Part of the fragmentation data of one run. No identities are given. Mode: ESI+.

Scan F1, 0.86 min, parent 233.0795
173.994 (97)
179.104 (90)
187.021 (90)
207.019 (105)
233.078 (999)

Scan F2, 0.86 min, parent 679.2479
337.100 (401)
338.110 (79)
365.045 (53)
365.135 (999)
366.136 (199)

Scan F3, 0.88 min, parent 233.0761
207.022 (32)
217.054 (74)
233.074 (999)

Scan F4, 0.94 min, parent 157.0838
115.960 (999)
125.002 (825)

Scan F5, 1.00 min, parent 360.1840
105.018 (153)
106.036 (117)
149.055 (43)
163.073 (999)
163.854 (54)
164.056 (53)
207.022 (45)
230.115 (59)
299.134 (47)

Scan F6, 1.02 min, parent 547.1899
233.080 (183)
291.057 (41)
337.108 (999)
338.117 (259)

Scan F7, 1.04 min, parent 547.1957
221.076 (44)
233.066 (47)
234.082 (55)
337.057 (132)
337.106 (999)
338.111 (138)
414.273 (41)
445.131 (45)

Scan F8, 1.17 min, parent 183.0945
97.954 (65)
160.206 (29)
183.096 (999)

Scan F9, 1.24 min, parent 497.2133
183.083 (58)
196.972 (74)
214.081 (85)
267.164 (64)
336.755 (75)
337.018 (96)
337.096 (999)
338.068 (102)
338.109 (213)
339.106 (78)
355.108 (80)
365.121 (107)

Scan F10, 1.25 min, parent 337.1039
178.082 (23)
337.104 (999)

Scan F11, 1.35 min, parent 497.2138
183.055 (64)
337.106 (999)
338.087 (114)
338.116 (138)
339.102 (124)
396.988 (56)

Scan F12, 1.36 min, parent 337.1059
319.073 (34)
337.102 (999)

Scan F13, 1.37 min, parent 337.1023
183.083 (35)
337.104 (999)

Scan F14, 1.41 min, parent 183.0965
183.098 (999)

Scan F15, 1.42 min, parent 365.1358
143.111 (724)
183.007 (310)
183.104 (861)
205.027 (878)
205.083 (999)
227.045 (895)
277.059 (930)

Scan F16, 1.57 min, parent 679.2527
248.007 (60)
337.021 (72)
337.074 (349)
337.103 (856)
338.070 (100)
338.095 (85)
365.107 (530)
365.135 (999)
366.098 (128)
366.133 (371)
369.059 (100)
519.279 (68)
549.175 (57)
635.324 (68)

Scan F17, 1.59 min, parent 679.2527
181.071 (50)
337.020 (53)
337.106 (634)
338.098 (168)
339.102 (45)
365.001 (50)
365.038 (70)
365.133 (999)
366.138 (167)
366.173 (70)
367.135 (64)
523.028 (50)

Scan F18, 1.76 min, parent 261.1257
243.099 (123)
261.128 (999)

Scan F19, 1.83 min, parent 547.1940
233.068 (227)
234.077 (106)
283.158 (74)
336.965 (146)
337.023 (83)
337.106 (999)
338.104 (352)
339.100 (68)
363.291 (91)
365.145 (155)
389.119 (95)
394.201 (70)
413.264 (81)
464.086 (76)

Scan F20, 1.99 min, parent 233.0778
233.036 (127)
233.082 (999)

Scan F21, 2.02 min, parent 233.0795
217.125 (999)

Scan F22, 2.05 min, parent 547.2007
149.066 (133)
231.045 (113)
233.043 (177)
233.083 (319)
233.129 (106)
234.070 (115)
336.005 (46)
337.049 (253)
337.105 (999)
338.033 (101)
338.081 (108)
338.111 (200)
399.058 (51)
485.189 (99)

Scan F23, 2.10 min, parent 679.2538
244.099 (43)
337.103 (360)
338.101 (104)
365.135 (999)
365.223 (43)
366.133 (160)

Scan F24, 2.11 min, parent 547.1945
233.078 (173)
269.008 (45)
269.089 (64)
337.099 (999)
338.102 (135)
339.127 (49)

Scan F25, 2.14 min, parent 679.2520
337.057 (139)
337.098 (505)
338.105 (193)
339.105 (50)
365.068 (68)
365.134 (999)
366.131 (147)

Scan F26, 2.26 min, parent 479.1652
146.054 (201)
167.068 (228)
178.055 (275)
185.084 (444)
186.085 (181)
197.078 (326)
209.077 (464)
227.093 (236)
233.076 (163)
251.085 (236)
263.100 (189)
281.103 (999)
282.095 (248)
299.119 (240)

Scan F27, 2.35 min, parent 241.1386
101.080 (264)
119.098 (191)
164.045 (691)
181.053 (999)
225.157 (573)

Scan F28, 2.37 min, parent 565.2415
168.068 (67)
247.109 (46)
249.103 (51)
251.127 (999)
253.104 (105)
283.262 (63)
337.109 (200)
338.088 (75)
338.119 (84)
365.135 (102)
367.148 (58)
385.140 (94)
548.188 (77)
563.046 (57)

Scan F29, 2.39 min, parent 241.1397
83.050 (191)
99.033 (122)
105.072 (92)
109.068 (115)
179.116 (74)
195.130 (38)
197.112 (81)
225.083 (108)
225.141 (119)
241.139 (999)

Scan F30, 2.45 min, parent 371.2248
89.051 (325)
90.057 (333)
133.085 (999)
177.060 (363)
177.098 (931)
283.162 (303)
295.049 (310)
327.195 (356)
355.104 (280)
369.088 (83)
369.199 (424)
369.228 (303)

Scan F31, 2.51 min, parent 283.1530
125.120 (90)
153.129 (127)
167.143 (75)
181.163 (85)
213.188 (63)
248.087 (104)
249.155 (96)
253.139 (87)
255.046 (85)
261.093 (70)
265.141 (277)
266.143 (171)
281.130 (110)
283.150 (999)

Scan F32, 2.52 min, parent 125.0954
107.088 (216)
125.096 (999)

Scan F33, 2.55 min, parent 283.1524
121.097 (132)
122.938 (75)
135.108 (119)
141.076 (78)
169.121 (164)
225.009 (82)
235.985 (82)
253.090 (146)
265.055 (98)
265.128 (141)
265.144 (162)
265.256 (212)
283.150 (999)

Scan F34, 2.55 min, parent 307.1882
147.058 (112)
165.087 (999)
183.136 (99)
184.214 (131)
305.130 (158)
305.151 (131)

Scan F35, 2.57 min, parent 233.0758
233.013 (90)
233.033 (153)
233.077 (999)
233.115 (216)

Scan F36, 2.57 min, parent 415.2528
89.058 (508)
108.048 (500)
131.074 (364)
133.089 (584)
134.090 (677)
149.067 (474)
177.102 (906)
217.064 (389)
221.138 (838)
232.994 (440)
239.151 (720)
265.166 (999)
361.178 (406)
413.327 (381)

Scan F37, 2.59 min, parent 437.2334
183.105 (782)
212.207 (565)
227.122 (536)
228.062 (738)
233.066 (999)
239.119 (724)
267.125 (608)
299.017 (550)
305.107 (565)
332.141 (666)
345.999 (796)
357.096 (666)
374.399 (536)
385.165 (637)

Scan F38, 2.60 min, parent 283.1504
109.098 (544)
123.050 (438)
126.053 (754)
163.145 (412)
171.145 (386)
185.134 (517)
197.056 (438)
225.217 (482)
247.158 (377)
249.116 (377)
264.168 (429)
265.229 (631)
267.054 (491)
281.133 (999)

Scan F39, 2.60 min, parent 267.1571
95.080 (896)
144.064 (775)
177.031 (276)
178.066 (672)
185.139 (569)
189.125 (999)
221.152 (758)
223.052 (844)
224.068 (603)
231.126 (896)
237.024 (534)
249.091 (948)

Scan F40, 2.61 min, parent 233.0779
105.045 (174)
215.106 (999)

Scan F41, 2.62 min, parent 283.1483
91.055 (90)
99.114 (159)
100.118 (133)
113.098 (125)
136.116 (118)
208.106 (143)
209.087 (187)
249.137 (156)
255.082 (118)
265.108 (207)
265.132 (259)
266.105 (108)
271.955 (46)
283.147 (999)

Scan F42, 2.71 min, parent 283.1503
95.044 (158)
123.105 (232)
141.071 (219)
160.985 (232)
175.108 (148)
193.125 (215)
200.175 (165)
213.150 (182)
259.068 (202)
261.058 (249)
265.121 (202)
265.248 (178)
281.132 (185)
283.147 (999)

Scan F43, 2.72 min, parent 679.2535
337.048 (42)
337.105 (663)
338.106 (135)
365.048 (82)
365.136 (999)
366.136 (234)
368.122 (40)

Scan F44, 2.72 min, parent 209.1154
95.044 (84)
109.064 (87)
127.077 (118)
129.093 (75)
137.055 (102)
149.059 (133)
151.077 (138)
191.124 (85)
193.093 (99)
209.115 (999)

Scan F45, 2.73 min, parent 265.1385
177.157 (87)
187.071 (97)
231.143 (100)
238.174 (144)
249.076 (58)
249.118 (182)
249.149 (93)
249.181 (87)
249.926 (27)
250.180 (40)
253.957 (51)
262.793 (58)
265.140 (999)

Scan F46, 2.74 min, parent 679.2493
337.105 (497)
338.111 (135)
365.135 (999)
366.142 (181)
367.143 (50)

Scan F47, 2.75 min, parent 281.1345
127.045 (495)
157.138 (585)
159.084 (131)
167.130 (484)
168.094 (474)
195.176 (525)
237.105 (515)
238.205 (666)
251.120 (999)
265.161 (807)
265.251 (616)

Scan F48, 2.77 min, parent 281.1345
83.052 (54)
99.081 (96)
165.090 (51)
177.054 (104)
179.038 (56)
192.074 (48)
193.060 (90)
193.089 (68)
213.183 (86)
221.047 (50)
233.164 (110)
243.048 (66)
279.254 (44)
281.136 (999)

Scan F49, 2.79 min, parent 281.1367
99.033 (230)
109.102 (190)
113.134 (240)
155.072 (166)
177.129 (220)
201.930 (226)
209.087 (176)
223.086 (196)
233.040 (183)
245.178 (266)
261.188 (173)
265.151 (166)
265.252 (196)
281.136 (999)

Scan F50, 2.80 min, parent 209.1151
85.099 (132)
95.069 (117)
97.065 (138)
124.034 (135)
133.092 (98)
139.112 (156)
149.053 (268)
153.092 (342)
165.129 (170)
179.035 (130)
189.064 (162)
191.129 (207)
194.016 (199)
209.113 (999)

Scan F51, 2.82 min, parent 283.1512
79.054 (155)
99.042 (170)
123.036 (292)
125.050 (114)
178.104 (185)
207.095 (124)
221.119 (150)
225.113 (150)
246.147 (117)
264.131 (183)
265.144 (122)
266.129 (195)
267.185 (185)
283.147 (999)

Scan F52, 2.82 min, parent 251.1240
107.086 (109)
187.075 (131)
188.084 (100)
191.042 (75)
202.052 (148)
221.102 (51)
223.019 (77)
232.138 (102)
235.115 (84)
235.182 (35)
235.212 (93)
249.117 (166)
251.122 (999)

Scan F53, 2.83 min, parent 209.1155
97.983 (372)
105.021 (627)
106.040 (999)
125.054 (546)
134.011 (488)
149.067 (535)
157.099 (174)
165.075 (720)
173.090 (859)
181.061 (383)
181.082 (639)
183.120 (627)

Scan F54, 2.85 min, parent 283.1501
80.026 (102)
95.050 (83)
105.027 (97)
111.116 (89)
122.997 (81)
123.039 (222)
153.125 (100)
180.076 (99)
181.043 (227)
183.088 (94)
225.113 (125)
247.225 (100)
273.018 (87)
283.150 (999)

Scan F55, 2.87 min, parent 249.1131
105.027 (536)
130.037 (999)
159.083 (854)
160.988 (796)
161.086 (825)
168.047 (579)
170.077 (565)
206.088 (854)
211.167 (565)
213.085 (695)
220.112 (739)
222.122 (796)
234.125 (854)
238.039 (478)

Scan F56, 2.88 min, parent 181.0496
110.033 (999)
171.151 (809)

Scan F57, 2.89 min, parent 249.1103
129.074 (173)
160.044 (85)
163.035 (132)
171.077 (103)
174.069 (227)
188.050 (73)
205.050 (159)
215.026 (83)
219.064 (100)
220.033 (132)
221.084 (137)
229.035 (188)
231.040 (98)
249.107 (999)

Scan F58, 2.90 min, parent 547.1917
146.999 (73)
151.040 (68)
181.096 (79)
233.085 (150)
267.155 (82)
268.160 (83)
303.124 (109)
306.100 (73)
335.144 (67)
337.043 (181)
337.105 (999)
338.103 (179)
348.098 (66)
512.069 (67)

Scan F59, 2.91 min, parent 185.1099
139.107 (142)
145.025 (101)
163.048 (148)
185.113 (999)

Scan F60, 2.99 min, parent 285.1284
97.097 (25)
105.032 (32)
111.076 (43)
125.056 (39)
129.054 (25)
143.102 (40)
188.952 (40)
194.134 (25)
195.096 (27)
203.107 (34)
249.174 (40)
265.258 (38)
275.116 (33)
285.127 (999)

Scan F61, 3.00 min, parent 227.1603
107.088 (262)
127.103 (715)
133.100 (573)
148.097 (271)
149.018 (240)
151.055 (262)
167.146 (257)
173.127 (275)
191.082 (320)
209.115 (368)
209.153 (999)
210.103 (244)
210.132 (315)
211.039 (284)

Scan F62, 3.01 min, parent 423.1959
161.065 (65)
163.079 (248)
167.070 (999)
176.070 (86)
179.077 (143)
193.063 (93)
193.083 (118)
219.100 (111)
355.158 (207)
365.123 (74)
387.180 (169)
405.150 (91)
406.188 (87)
423.190 (67)

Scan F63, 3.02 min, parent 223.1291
121.106 (74)
139.071 (41)
181.052 (81)
207.109 (40)
207.143 (137)
223.130 (999)

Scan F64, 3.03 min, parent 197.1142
99.041 (172)
109.097 (131)
125.060 (207)
151.106 (141)
153.123 (105)
158.989 (149)
160.996 (125)
162.095 (128)
197.116 (999)

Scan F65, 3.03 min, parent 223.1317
111.041 (74)
121.066 (167)
161.062 (134)
170.099 (119)
179.109 (222)
179.145 (155)
186.038 (64)
187.080 (57)
187.118 (157)
195.971 (91)
204.120 (48)
208.027 (117)
223.131 (999)

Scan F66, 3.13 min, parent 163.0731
105.014 (96)
105.037 (183)
147.030 (33)
155.979 (92)
163.073 (999)

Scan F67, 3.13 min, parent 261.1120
95.083 (137)
107.079 (125)
123.114 (137)
127.110 (128)
155.106 (169)
183.121 (209)
185.124 (137)
207.138 (238)
209.160 (162)
225.151 (640)
226.148 (162)
227.115 (189)
227.139 (128)
261.111 (999)

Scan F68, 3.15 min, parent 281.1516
97.103 (153)
98.979 (92)
106.994 (88)
107.048 (999)
108.055 (248)
121.063 (117)
133.063 (296)
147.079 (196)
148.090 (96)
161.072 (88)
175.149 (100)
187.093 (296)
199.041 (100)
207.030 (150)

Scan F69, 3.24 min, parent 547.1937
233.075 (183)
233.122 (138)
234.078 (70)
309.173 (46)
337.101 (999)
338.110 (218)
339.107 (44)

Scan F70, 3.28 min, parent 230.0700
105.033 (999)
106.037 (99)
145.018 (108)
149.062 (209)
150.063 (363)
160.996 (150)
179.000 (168)
197.014 (518)
207.038 (103)
207.059 (151)
211.088 (106)
212.102 (510)
215.018 (453)
230.072 (704)

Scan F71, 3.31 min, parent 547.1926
233.079 (152)
337.104 (999)
338.105 (183)

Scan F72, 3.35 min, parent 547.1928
233.076 (121)
337.104 (999)
338.109 (238)

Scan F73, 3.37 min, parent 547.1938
233.080 (117)
233.113 (59)
335.178 (40)
337.102 (999)
338.108 (168)
339.106 (44)

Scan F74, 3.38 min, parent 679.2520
335.167 (59)
337.103 (413)
338.104 (140)
365.134 (999)
366.134 (198)

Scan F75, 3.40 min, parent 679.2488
335.174 (72)
337.104 (544)
338.105 (71)
351.204 (42)
365.054 (83)
365.134 (999)
366.097 (61)
366.139 (309)
367.197 (47)

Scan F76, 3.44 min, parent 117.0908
75.036 (36)
89.051 (63)
90.061 (10)
99.078 (33)
117.090 (999)

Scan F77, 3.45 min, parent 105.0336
104.070 (150)
104.995 (136)
105.033 (999)
105.070 (98)

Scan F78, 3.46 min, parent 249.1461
84.026 (10)
129.039 (14)
135.057 (37)
145.011 (14)
158.054 (19)
215.022 (15)
232.145 (17)
238.015 (20)
241.017 (8)
249.144 (999)

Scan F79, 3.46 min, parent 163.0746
105.031 (229)
106.033 (97)
113.968 (102)
131.050 (93)
134.977 (121)
145.095 (101)
163.073 (999)

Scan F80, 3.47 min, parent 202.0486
96.099 (41)
141.100 (198)
162.019 (135)
178.985 (122)
180.093 (185)
186.107 (192)
202.051 (999)

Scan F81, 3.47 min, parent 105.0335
104.090 (123)
105.030 (999)
105.069 (139)

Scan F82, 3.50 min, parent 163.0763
105.029 (661)
106.040 (648)
131.057 (999)

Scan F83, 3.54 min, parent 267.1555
86.059 (610)
101.056 (505)
125.126 (515)
131.091 (894)
138.134 (736)
156.116 (505)
169.045 (536)
205.112 (799)
209.067 (999)
215.102 (725)
223.110 (526)
225.128 (505)
248.124 (715)
249.147 (568)

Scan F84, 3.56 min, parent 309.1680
121.106 (149)
176.990 (134)
183.095 (156)
241.076 (112)
245.021 (180)
247.089 (257)
259.783 (162)
263.172 (114)
273.187 (140)
275.163 (136)
288.072 (103)
292.174 (99)
293.205 (154)
309.165 (999)

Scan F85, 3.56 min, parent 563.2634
177.090 (73)
247.130 (97)
249.144 (418)
251.133 (95)
251.160 (108)
321.114 (82)
332.125 (74)
334.152 (74)
336.108 (72)
337.034 (121)
337.106 (999)
338.100 (491)
365.136 (139)
367.005 (87)

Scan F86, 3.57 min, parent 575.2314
173.096 (75)
233.076 (151)
234.086 (72)
261.114 (111)
307.157 (68)
321.207 (75)
337.096 (296)
338.109 (83)
365.040 (74)
365.137 (999)
366.060 (115)
366.141 (404)
367.148 (108)
387.109 (71)

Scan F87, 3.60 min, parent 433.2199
187.055 (412)
187.103 (350)
189.117 (340)
233.078 (363)
236.101 (331)
239.093 (358)
271.101 (327)
307.171 (999)
308.179 (331)
349.182 (412)
350.183 (350)
361.181 (417)
398.222 (327)
433.216 (663)

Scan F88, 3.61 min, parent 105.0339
105.009 (184)
105.034 (999)
105.082 (27)

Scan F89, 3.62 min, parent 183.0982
83.050 (103)
137.101 (119)
141.082 (140)
155.015 (99)
159.969 (294)
161.976 (105)
165.089 (105)
183.099 (999)

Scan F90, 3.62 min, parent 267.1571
95.079 (70)
97.099 (61)
137.054 (55)
209.052 (48)
225.148 (54)
231.134 (64)
235.086 (67)
237.007 (59)
247.211 (46)
248.141 (65)
249.122 (46)
249.145 (90)
265.139 (119)
267.155 (999)

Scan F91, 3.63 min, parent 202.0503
105.066 (141)
106.045 (39)
141.084 (108)
202.047 (999)

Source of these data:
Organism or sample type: Homo sapiens
Instrument: maXis
Study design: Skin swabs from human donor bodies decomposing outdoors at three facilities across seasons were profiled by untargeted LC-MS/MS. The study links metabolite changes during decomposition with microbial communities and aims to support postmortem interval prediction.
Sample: treatment: decomposition of donor body outdoors; extract: 80% methanol; method: reverse phase C18, positive ESI, maXis II; clinical group: deceased; material: skin swab
Study: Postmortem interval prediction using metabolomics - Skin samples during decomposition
